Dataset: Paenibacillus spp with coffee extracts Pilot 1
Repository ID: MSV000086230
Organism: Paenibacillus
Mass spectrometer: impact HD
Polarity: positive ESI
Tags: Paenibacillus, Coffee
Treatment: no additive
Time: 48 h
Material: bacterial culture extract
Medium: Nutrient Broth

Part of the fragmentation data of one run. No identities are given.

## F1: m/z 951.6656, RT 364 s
951.6644,100

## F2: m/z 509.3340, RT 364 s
157.0984,1 256.2504,1 283.2484,1 488.3125,1 488.8197,1 489.3150,1 509.3336,100

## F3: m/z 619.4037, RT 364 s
117.0287,2 131.0437,2 289.9320,2 331.9428,2 351.9507,3 393.9639,9 413.9692,5 415.9674,6 455.9824,8 457.9779,4 475.9926,10 477.9865,19 478.9835,2 487.3187,2 540.0032,56 541.0068,5 558.0157,18 559.0138,2 582.3829,18 582.8840,12 583.3901,69 583.8929,40 584.3942,12 584.8941,4 616.0651,4 616.3981,5 617.4021,12 619.4020,100

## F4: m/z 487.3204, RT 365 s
466.2975,1 466.7986,1 487.3202,100

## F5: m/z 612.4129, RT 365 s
582.3824,1 583.3887,1 612.4123,100

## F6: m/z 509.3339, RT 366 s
115.0563,1 157.0998,1 256.2521,1 283.2525,1 487.3190,1 488.3108,1 488.8153,1 498.8170,1 509.3337,100

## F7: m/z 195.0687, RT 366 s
69.0121,2 83.0282,6 109.0118,3 110.0437,21 111.0274,2 123.0167,12 124.0864,3 138.0418,100 139.0456,5 195.0686,25

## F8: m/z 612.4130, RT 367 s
611.3934,2 611.8972,1 612.4126,100

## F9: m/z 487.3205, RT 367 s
466.2964,1 466.7980,1 487.3199,100

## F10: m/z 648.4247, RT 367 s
612.4128,100 612.9144,67 613.4149,24 613.9166,6 645.4113,3 645.7492,3 646.4229,3 646.7070,3 648.4240,90

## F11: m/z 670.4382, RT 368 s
117.0274,1 117.0635,1 195.0673,1 519.2632,1 604.3946,1 604.8989,1 612.4128,2 612.9155,1 613.4170,1 626.4084,1 626.9137,1 627.4122,1 634.4247,4 634.9268,3 635.4271,1 641.4385,1 641.9419,1 646.7133,1 666.9078,1 667.0623,1 667.4012,1 668.4413,2 668.9333,1 670.4370,100

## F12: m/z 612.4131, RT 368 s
611.4019,2 611.9028,1 612.4129,100
